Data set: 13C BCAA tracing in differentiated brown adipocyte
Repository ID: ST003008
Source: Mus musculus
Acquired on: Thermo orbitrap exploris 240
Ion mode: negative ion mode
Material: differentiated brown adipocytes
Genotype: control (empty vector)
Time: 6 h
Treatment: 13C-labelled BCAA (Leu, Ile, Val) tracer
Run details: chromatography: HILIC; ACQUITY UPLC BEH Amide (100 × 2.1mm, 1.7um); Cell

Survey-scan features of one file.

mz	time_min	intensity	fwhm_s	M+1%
203.0741	7.65	8.3e4	7	-
726.0243	7.66	2.1e5	4	-
175.9370	7.66	1.7e5	4	-
179.0381	7.66	1.5e5	22	-
127.0312	7.66	1.3e5	5	-
178.9632	7.66	9.5e4	3	-
311.9254	7.66	7.7e4	3	-
187.0249	7.68	8.8e5	3	11
251.9586	7.68	7.8e5	4	-
145.0417	7.68	4.9e5	3	-
328.9408	7.68	3.8e5	3	-
252.9426	7.68	3.8e5	4	-
346.9506	7.68	3.5e5	4	-
189.0315	7.68	2.9e5	3	-
628.0566	7.68	2.9e5	3	29
290.9559	7.68	2.7e5	3	-
143.0350	7.68	1.4e5	6	-
101.0518	7.68	1.4e5	5	-
496.0741	7.68	1.2e5	5	-
155.0018	7.69	9.3e5	3	-
96.9696	7.69	7.8e5	5	-
305.0281	7.69	7.8e5	4	12
270.9318	7.69	7.8e5	4	-
261.0018	7.69	7.3e5	5	7
400.9709	7.69	6.1e5	3	-
402.9865	7.69	5.2e5	3	-
326.0050	7.69	3.8e5	4	-
303.0124	7.69	3.8e5	4	-
352.0451	7.69	3.4e5	3	-
253.0096	7.69	3.4e5	7	-
153.9911	7.69	2.8e5	8	-
258.9861	7.69	2.0e5	5	-
398.9553	7.69	1.9e5	3	-
323.9893	7.69	1.7e5	3	-
518.0695	7.69	1.6e5	4	-
348.9085	7.69	1.5e5	3	-
313.0139	7.69	1.2e5	2	-
306.9627	7.69	1.1e5	3	-
353.9992	7.69	9.1e4	3	-
335.0128	7.69	8.6e4	8	-
782.0512	7.69	8.5e4	3	-
385.9711	7.69	7.9e4	3	-
224.9805	7.69	7.9e4	2	-
324.9733	7.69	7.3e4	3	-
271.9317	7.69	7.0e4	4	-
338.9883	7.70	8.8e5	3	-
540.0536	7.70	6.8e5	4	18
248.9838	7.70	5.5e5	4	-
744.1055	7.70	4.5e5	4	27
246.9681	7.70	4.0e5	4	5
834.1161	7.70	3.3e5	3	28
337.0350	7.70	3.1e5	4	14
760.0684	7.70	1.9e5	3	24
304.0441	7.70	1.8e5	4	-
326.9614	7.70	1.6e5	6	-
856.0980	7.70	1.4e5	3	-
324.9456	7.70	1.3e5	5	-
212.9626	7.70	1.2e5	4	-
684.0841	7.70	1.2e5	3	-
326.9890	7.70	1.2e5	4	-
385.0126	7.70	1.1e5	3	-
353.0292	7.70	9.5e4	3	-
234.0021	7.70	8.7e4	5	-
424.0488	7.70	7.1e4	3	-
226.9963	7.72	6.2e5	3	-
535.0373	7.72	3.6e5	3	-
308.9784	7.72	2.9e5	5	-
377.0656	7.72	2.4e5	4	-
232.9256	7.72	1.1e5	3	-
195.0510	7.72	7.3e4	26	-
310.9941	7.73	4.1e5	3	-
235.9916	7.73	2.2e5	9	-
329.0046	7.73	1.4e5	3	-
305.0450	7.73	1.1e5	17	-
370.9602	7.73	9.1e4	3	-
155.0018	7.74	9.5e5	7	-
236.9880	7.74	8.1e5	8	8
135.0210	7.74	2.4e5	27	-
505.0730	7.74	2.3e5	3	-
238.9055	7.74	1.6e5	4	-
196.0744	7.74	1.1e5	8	-
228.9756	7.74	9.7e4	3	-
290.0995	7.74	9.3e4	4	-
503.0572	7.74	9.0e4	3	-
354.8804	7.74	7.3e4	5	-
273.0018	7.74	7.0e4	4	-
189.0517	7.76	8.4e5	4	8
138.9802	7.76	7.3e5	7	2
415.0620	7.76	4.4e5	3	-
288.9497	7.76	1.9e5	25	-
229.0119	7.76	1.5e5	11	-
497.0653	7.76	1.4e5	3	-
210.9723	7.76	1.1e5	22	-
356.8812	7.76	1.0e5	6	-
390.9223	7.76	7.0e4	7	-
132.0303	7.77	4.9e5	9	8
272.8833	7.77	3.1e5	6	-
236.9530	7.77	1.4e5	7	-
220.9833	7.77	1.2e5	6	-
192.9114	7.77	9.3e4	7	-
172.9579	7.79	5.8e5	6	-
235.9536	7.79	5.7e5	4	-
154.0622	7.79	1.9e5	7	-
313.9311	7.79	1.5e5	3	-
278.0006	7.79	1.3e5	4	-
223.0200	7.79	1.3e5	7	-
208.9346	7.79	1.2e5	3	-
240.8708	7.79	9.4e4	8	-
405.0314	7.79	8.8e4	3	-
232.9791	7.79	8.2e4	5	-
427.0131	7.79	7.1e4	3	-
613.1402	7.80	4.0e5	3	24
273.8832	7.80	7.3e4	6	-
216.9575	7.81	4.3e5	11	-
294.9350	7.81	2.9e5	7	-
312.9456	7.81	1.3e5	7	-
401.0056	7.81	1.1e5	5	-
88.9880	7.83	8.2e5	17	-
566.1233	7.83	3.9e5	7	25
319.0437	7.83	1.9e5	5	-
207.0421	7.83	1.8e5	9	-
603.0750	7.83	1.5e5	3	-
301.0332	7.83	1.5e5	5	-
621.0855	7.83	1.4e5	4	26
315.0124	7.83	1.3e5	3	-
382.0419	7.83	1.2e5	3	-
534.0646	7.83	9.4e4	3	-
463.0162	7.83	8.6e4	6	-
361.0662	7.83	7.3e4	7	-
232.0105	7.84	9.8e5	4	4
96.9696	7.84	9.6e5	5	-
632.1003	7.84	8.6e5	3	-
443.0462	7.84	6.5e5	3	9
192.0180	7.84	5.9e5	3	-
118.9986	7.84	5.0e5	4	-
654.0825	7.84	3.3e5	3	-
776.0838	7.84	3.2e5	3	-
278.9677	7.84	2.1e5	4	-
288.0060	7.84	1.6e5	5	-
350.0155	7.84	1.3e5	4	-
452.0363	7.84	1.2e5	3	-
174.9374	7.84	1.2e5	4	-
415.9899	7.84	1.2e5	4	-
465.0282	7.84	1.2e5	4	-
289.9950	7.84	1.1e5	3	-
676.0647	7.84	1.1e5	3	-
308.9784	7.84	1.1e5	4	-
307.9966	7.84	1.1e5	4	-
120.9808	7.84	1.1e5	3	-
399.0096	7.84	1.0e5	2	-
268.9739	7.84	9.6e4	2	-
247.9844	7.84	9.0e4	5	-
294.9627	7.84	8.7e4	4	-
547.1215	7.84	8.6e4	3	-
394.9781	7.84	6.9e4	4	-
154.9751	7.85	4.1e5	7	-
314.0137	7.85	2.4e5	6	-
798.0661	7.85	2.4e5	4	23
378.9945	7.85	2.2e5	3	-
232.9524	7.85	2.1e5	7	-
303.0835	7.85	1.1e5	3	-
310.8550	7.85	8.1e4	7	-
820.0481	7.85	7.6e4	5	-
291.0835	7.85	7.6e4	6	-
314.9654	7.87	4.1e5	7	-
347.0393	7.87	2.4e5	6	-
455.0472	7.87	1.7e5	4	-
313.9691	7.87	1.0e5	5	-
396.0163	7.87	7.3e4	6	-
268.0133	7.87	7.1e4	3	-
587.0300	7.88	4.2e5	6	20
297.0035	7.88	2.2e5	3	-
181.9860	7.88	1.2e5	7	-
189.0405	7.88	8.8e4	5	-
262.9532	7.88	7.3e4	12	-
209.0091	7.88	6.9e4	3	-
236.0235	7.90	6.7e5	4	8
271.0573	7.90	3.1e5	3	-
467.0350	7.90	2.0e5	3	-
260.0412	7.91	2.7e5	3	-
273.0382	7.91	9.9e4	5	-
359.0638	7.92	5.0e5	4	14
175.0247	7.92	2.3e5	3	-
168.9908	7.94	3.1e5	8	-
441.0673	7.94	1.4e5	5	-
324.9456	7.95	9.7e4	12	-
146.9660	7.95	7.0e4	11	-
561.1081	7.97	1.1e5	4	-
196.9943	7.97	1.1e5	14	-
210.9317	7.97	7.3e4	12	-
250.9939	7.97	7.0e4	11	-
235.9536	7.98	9.9e5	11	-
376.0428	7.98	1.8e5	4	-
398.0248	7.98	9.3e4	4	-
237.9501	7.98	7.8e4	10	-
172.9579	7.99	9.5e5	12	-
313.9311	7.99	3.2e5	10	23
278.0006	7.99	2.4e5	11	-
208.9346	7.99	1.9e5	11	-
588.0753	7.99	1.6e5	3	-
246.9812	7.99	8.6e4	14	-
181.0094	7.99	7.0e4	18	-
232.9791	8.01	1.4e5	12	-
154.9474	8.01	1.3e5	12	-
232.9247	8.01	8.5e4	11	-
199.0014	8.01	8.2e4	17	-
173.9574	8.02	9.9e4	12	17
426.0219	8.04	8.5e5	6	10
259.0225	8.04	5.2e5	5	7
448.0040	8.04	1.8e5	5	12
580.0590	8.04	1.2e5	4	-
341.0250	8.04	8.9e4	4	-
275.0886	8.04	8.0e4	3	-
530.0073	8.04	7.1e4	4	-
204.0149	8.05	1.9e5	3	-
117.0194	8.06	7.7e5	4	13
161.0091	8.06	3.7e5	4	14
322.0447	8.06	1.7e5	5	-
193.0257	8.06	1.6e5	5	-
677.1130	8.06	1.5e5	3	22
438.0206	8.06	7.0e4	3	-
205.0354	8.08	7.7e5	31	13
166.9750	8.08	4.4e5	4	-
207.0421	8.08	3.2e5	4	-
214.9418	8.08	3.0e5	2	-
244.9525	8.08	1.9e5	3	-
194.0293	8.08	8.4e4	3	-
78.9590	8.09	1.1e6	6	-
324.9733	8.09	2.2e5	4	-
388.9068	8.09	1.9e5	5	16
322.9576	8.09	1.7e5	3	-
233.9521	8.09	1.7e5	5	-
311.9291	8.09	1.4e5	5	24
312.9268	8.09	8.4e4	6	-
244.9704	8.09	7.6e4	3	-
511.0741	8.09	7.1e4	3	-
254.9004	8.10	8.4e5	5	-
370.9238	8.10	3.4e5	3	-
176.9570	8.10	3.0e5	6	-
288.9968	8.10	2.1e5	3	-
258.9602	8.10	2.1e5	6	-
261.0729	8.10	2.1e5	4	-
328.9405	8.10	1.4e5	6	17
292.9470	8.10	1.3e5	4	-
406.9174	8.10	1.2e5	6	-
332.9397	8.10	1.2e5	3	-
252.9429	8.10	9.2e4	7	-
255.9005	8.10	8.5e4	3	-
202.0725	8.10	8.0e4	14	-
352.9132	8.10	7.5e4	3	-
338.0666	8.12	2.2e5	3	-
362.0502	8.12	1.4e5	4	-
274.9341	8.12	1.1e5	7	-
196.9761	8.13	6.7e5	4	-
247.0573	8.13	2.3e5	3	-
118.0146	8.13	1.5e5	3	-
191.0137	8.13	8.5e4	3	-
136.1075	8.14	2.0e5	110	-
191.0143	8.14	1.9e5	26	-
179.0381	8.14	1.6e5	14	-
158.9935	8.14	1.0e5	3	-
577.0116	8.16	2.3e5	3	-
178.9727	8.16	2.2e5	20	-
317.0281	8.16	2.2e5	3	-
347.0017	8.16	1.4e5	7	-
260.9759	8.16	1.2e5	18	-
297.0005	8.16	1.0e5	28	-
295.9973	8.16	7.4e4	29	-
111.0088	8.17	6.3e5	8	-
402.9946	8.17	4.2e5	4	11
173.0091	8.17	2.4e5	9	16
195.0331	8.17	2.2e5	28	-
424.9768	8.17	7.4e4	3	-
282.9579	8.17	7.4e4	15	-
96.9696	8.19	7.8e5	4	-
189.0042	8.19	1.8e5	6	12
441.0330	8.19	1.8e5	5	-
292.9948	8.19	1.2e5	6	-
236.9572	8.19	9.1e4	6	-
218.9465	8.19	8.9e4	6	-
113.0155	8.19	7.9e4	22	-
518.9839	8.19	6.9e4	6	-
289.1155	8.20	1.6e5	2	-
202.0832	8.20	1.2e5	11	-
112.0122	8.20	1.2e5	27	-
184.0017	8.20	1.1e5	4	-
140.0119	8.23	5.4e5	7	-
222.0149	8.23	2.9e5	7	-
87.0087	8.23	2.5e5	7	-
610.1132	8.23	1.2e5	4	-
259.9707	8.23	1.1e5	6	-
217.9892	8.23	9.2e4	7	-
237.9886	8.24	1.2e5	7	-
304.0182	8.24	1.1e5	7	-
259.0225	8.25	3.5e5	4	-
191.0152	8.25	1.8e5	20	-
207.0421	8.25	1.8e5	20	-
191.0256	8.25	1.8e5	12	13
495.9565	8.25	1.1e5	5	-
193.0286	8.25	7.9e4	7	-
310.9577	8.27	3.1e5	7	-
289.0100	8.27	3.0e5	2	-
469.0266	8.27	1.3e5	3	-
347.0017	8.27	1.0e5	7	-
406.5425	8.27	9.5e4	3	-
257.0070	8.27	8.6e4	5	-
418.0056	8.27	7.5e4	4	-
155.0017	8.28	1.0e6	16	-
294.9936	8.28	5.2e5	29	-
111.0088	8.28	4.9e5	20	-
184.9857	8.28	4.1e5	6	-
293.9973	8.28	1.6e5	27	-
376.0296	8.28	1.1e5	3	-
425.0805	8.28	8.0e4	7	-
270.9862	8.28	7.0e4	3	-
314.9761	8.29	9.8e4	5	-
179.0561	8.31	2.2e5	7	8
625.9477	8.31	9.6e4	4	-
353.0029	8.31	8.9e4	8	-
527.9708	8.32	7.7e5	4	10
587.9793	8.32	3.4e5	4	22
549.9526	8.32	1.9e5	4	-
263.4754	8.32	1.6e5	4	-
293.4860	8.32	1.4e5	3	-
609.9611	8.32	1.3e5	3	-
273.0019	8.32	1.1e5	3	-
603.9561	8.32	9.3e4	3	-
202.0731	8.32	7.2e4	20	-
458.0119	8.32	6.9e4	3	-
576.0276	8.34	1.2e5	4	-
136.9645	8.35	5.7e5	12	-
312.9190	8.35	3.7e5	8	-
408.9577	8.35	1.4e5	4	-
256.9235	8.35	9.4e4	3	-
256.9705	8.36	1.6e5	4	-
400.9554	8.36	1.0e5	3	-
174.9469	8.38	3.0e5	16	-
521.9836	8.38	2.5e5	4	-
313.9239	8.38	2.3e5	4	-
155.0018	8.39	1.1e6	8	-
87.0087	8.39	2.4e5	96	-
504.9434	8.40	2.3e5	3	-
742.0685	8.40	1.1e5	2	-
542.9814	8.40	1.1e5	4	-
611.1449	8.42	9.4e5	4	27
372.9606	8.42	5.0e5	4	-
520.9995	8.42	4.3e5	3	-
502.9889	8.42	3.4e5	3	-
168.0431	8.42	3.1e5	4	-
305.0689	8.42	2.8e5	4	29
503.9730	8.42	2.5e5	4	-
633.1269	8.42	1.3e5	4	36
667.0647	8.42	1.2e5	3	-
564.9519	8.42	8.8e4	3	-
232.9525	8.43	9.6e5	7	-
242.0800	8.43	8.4e5	10	8
298.9130	8.43	5.8e5	3	-
179.0561	8.43	2.2e5	63	-
373.9445	8.43	1.5e5	4	-
455.9962	8.43	9.4e4	2	-
316.9236	8.44	3.1e5	5	-
518.9838	8.44	1.5e5	9	-
291.9631	8.44	7.9e4	3	-
96.9601	8.46	3.6e5	16	-
314.9655	8.46	2.0e5	20	-
495.9566	8.46	8.8e4	7	-
372.9128	8.46	8.5e4	4	-
481.9773	8.47	2.6e5	4	-
497.9724	8.47	2.1e5	4	-
479.9616	8.47	1.8e5	4	-
480.9458	8.47	1.1e5	3	-
174.9374	8.47	8.2e4	10	-
174.9469	8.49	4.5e5	8	-
312.8913	8.49	1.0e5	12	-
270.9255	8.49	1.0e5	10	-
254.9134	8.49	7.3e4	12	-
324.0831	8.49	7.2e4	11	-
252.9243	8.50	3.5e5	14	-
234.9138	8.50	1.6e5	11	-
330.9018	8.50	1.4e5	11	15
346.9336	8.50	1.3e5	3	-
537.9784	8.50	8.8e4	4	-
383.9555	8.50	8.5e4	3	-
432.9689	8.50	8.4e4	5	-
328.9237	8.50	7.0e4	3	-
314.9080	8.51	7.5e5	4	-
96.9696	8.51	5.9e5	13	-
323.9893	8.51	4.9e5	4	5
388.9067	8.51	2.3e5	6	15
176.9359	8.51	1.9e5	5	-
196.8949	8.51	1.7e5	19	-
274.8724	8.51	9.8e4	11	-
348.9116	8.51	8.0e4	11	19
143.9156	8.51	7.7e4	13	-
338.9883	8.53	5.5e5	6	6
372.9704	8.53	4.2e5	20	11
322.9577	8.53	4.2e5	3	-
353.9992	8.53	2.6e5	4	-
191.0255	8.53	1.3e5	14	-
336.8900	8.53	1.3e5	3	-
